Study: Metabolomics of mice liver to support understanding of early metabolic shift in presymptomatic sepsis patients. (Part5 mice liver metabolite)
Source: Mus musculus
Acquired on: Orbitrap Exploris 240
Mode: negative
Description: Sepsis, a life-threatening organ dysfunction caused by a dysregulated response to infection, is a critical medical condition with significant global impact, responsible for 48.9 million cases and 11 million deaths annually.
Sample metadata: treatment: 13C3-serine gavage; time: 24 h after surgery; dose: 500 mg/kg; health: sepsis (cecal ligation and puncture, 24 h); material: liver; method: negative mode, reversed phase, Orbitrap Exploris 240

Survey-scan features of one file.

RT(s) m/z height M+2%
272 237.934 1.2e5 -
272 227.905 7.2e4 -
272 239.931 4.1e4 -
273 429.247 4.0e4 -
273 521.285 1.4e5 -
273 286.928 1.1e5 -
273 152.023 1.1e5 -
273 250.951 8.0e4 -
273 154.036 7.0e4 -
273 364.981 5.9e4 -
274 239.903 1.8e5 -
274 402.984 1.5e5 -
274 276.899 1.2e5 -
274 303.930 1.0e5 -
274 315.204 8.8e4 -
274 341.954 7.7e4 -
274 337.960 7.5e4 -
274 303.913 6.2e4 -
274 396.881 5.5e4 -
274 279.954 5.3e4 -
274 293.901 5.3e4 -
274 150.018 5.0e4 -
274 295.949 5.0e4 -
274 442.887 5.0e4 -
274 413.884 4.6e4 -
274 275.919 4.5e4 -
274 288.925 4.5e4 -
274 298.956 4.4e4 -
274 318.939 4.1e4 -
274 414.891 3.8e4 -
274 305.928 3.5e4 -
275 395.205 2.4e5 -
275 197.902 2.4e5 -
275 248.925 2.0e5 -
275 205.840 1.8e5 -
275 207.837 1.8e5 -
275 250.922 1.4e5 -
275 248.903 8.3e4 -
275 199.899 8.1e4 -
275 257.914 7.8e4 -
275 258.146 1.1e5 -
276 116.929 1.7e5 -
276 231.135 1.6e5 -
276 281.114 9.3e4 -
276 404.975 3.8e4 -
277 371.920 2.2e5 -
277 390.933 2.1e5 30
277 407.052 2.0e5 -
277 407.898 1.7e5 -
277 111.020 1.7e5 -
277 488.918 1.7e5 -
277 365.932 1.6e5 -
277 331.036 1.3e5 -
277 302.045 1.3e5 -
277 385.989 9.3e4 -
277 332.958 8.4e4 -
277 110.025 7.6e4 -
277 455.972 7.5e4 -
277 375.960 7.5e4 -
277 400.962 7.5e4 -
277 445.943 7.4e4 -
277 426.910 7.1e4 -
277 437.967 6.8e4 -
277 427.938 6.8e4 -
277 333.032 4.8e4 -
277 546.924 4.4e4 -
277 633.841 3.9e4 -
277 201.071 3.8e4 -
277 136.863 1.8e5 -
277 162.982 1.4e5 -
277 219.081 9.8e4 -
278 103.040 2.3e5 -
280 440.038 4.1e4 -
281 143.935 9.6e4 -
281 210.885 4.6e4 -
281 136.910 2.0e5 -
281 257.914 8.6e4 -
282 580.274 1.4e5 -
283 326.830 1.3e5 37
283 338.859 7.6e4 -
283 133.907 7.2e4 -
283 258.182 6.9e4 -
283 178.880 5.4e4 -
284 159.869 6.7e4 -
284 482.790 5.4e4 -
284 316.801 3.9e4 -
285 172.868 1.3e5 -
285 197.890 7.6e4 -
285 182.897 7.4e4 -
285 153.900 7.4e4 -
285 138.907 6.6e4 -
286 356.000 1.0e5 -
286 292.167 8.8e4 -
286 366.028 7.6e4 -
286 376.057 6.9e4 -
286 275.880 5.4e4 -
286 265.851 6.6e4 -
286 149.887 6.3e4 -
287 180.900 2.3e5 -
287 170.871 2.2e5 -
287 126.881 2.1e5 -
287 128.878 1.3e5 -
287 248.887 7.2e4 -
287 193.877 6.3e4 -
287 267.848 4.4e4 -
288 298.070 2.4e5 -
288 301.131 6.5e4 -
288 461.909 2.4e5 -
288 463.906 1.6e5 -
288 436.969 1.3e5 -
288 497.886 9.8e4 -
288 471.938 8.8e4 -
288 426.941 4.9e4 -
290 286.189 7.0e4 -
290 496.790 4.0e4 -
290 100.934 1.8e5 -
290 129.867 1.4e5 -
290 123.902 1.3e5 -
290 189.870 8.3e4 -
291 141.913 5.0e4 -
292 384.098 8.1e4 -
293 161.850 2.1e5 -
293 219.863 1.6e5 -
293 197.808 1.4e5 -
293 195.811 1.1e5 -
293 255.822 9.7e4 -
293 257.819 9.7e4 -
293 228.846 7.6e4 -
293 165.844 7.5e4 -
293 304.152 6.5e4 -
293 199.805 6.1e4 -
293 230.843 6.0e4 -
293 345.178 4.2e4 -
293 242.888 5.9e4 -
293 279.944 3.7e4 -
294 248.904 8.0e4 -
294 240.872 4.6e4 -
294 246.965 4.3e4 -
295 223.902 1.0e5 -
295 465.787 8.5e4 -
295 98.907 3.9e4 -
295 169.907 3.9e4 -
295 129.936 2.1e5 -
295 163.847 2.0e5 -
295 238.875 1.2e5 -
295 293.885 1.1e5 -
295 167.928 1.1e5 -
295 199.899 1.0e5 -
295 173.926 9.7e4 -
295 133.907 9.1e4 -
295 144.923 9.0e4 -
295 153.913 8.8e4 -
295 213.873 8.6e4 -
295 201.889 8.2e4 -
295 123.878 7.8e4 -
295 252.916 7.3e4 -
295 303.913 7.2e4 -
295 119.908 7.2e4 -
295 91.912 6.6e4 -
295 85.947 6.2e4 -
295 265.890 5.9e4 -
295 285.853 5.5e4 -
295 275.918 5.3e4 -
295 352.854 5.2e4 -
295 143.884 5.1e4 -
295 203.886 4.6e4 -
295 122.894 4.5e4 -
295 289.934 4.5e4 -
295 279.906 4.4e4 -
295 162.042 4.1e4 -
295 157.863 3.6e4 -
295 145.881 3.5e4 -
296 353.929 1.9e5 -
296 227.067 1.2e5 -
296 363.958 1.1e5 -
296 148.879 1.1e5 -
296 273.073 5.4e4 -
297 251.104 7.9e4 -
297 223.840 3.6e4 -
298 211.918 2.3e5 -
298 123.902 1.3e5 -
298 187.873 1.2e5 -
298 283.856 8.2e4 -
298 213.915 6.8e4 -
298 157.899 5.0e4 -
298 498.785 4.1e4 -
298 224.895 3.7e4 -
298 209.834 1.8e5 -
298 221.842 1.7e5 -
298 150.876 3.7e4 -
299 656.715 6.5e4 -
299 227.905 6.4e4 -
300 237.088 1.9e5 -
300 116.929 1.6e5 -
300 476.094 1.1e5 -
300 237.933 5.3e4 -
300 665.344 4.9e4 -
300 653.157 4.2e4 -
300 169.925 3.7e4 -
300 336.018 9.0e4 -
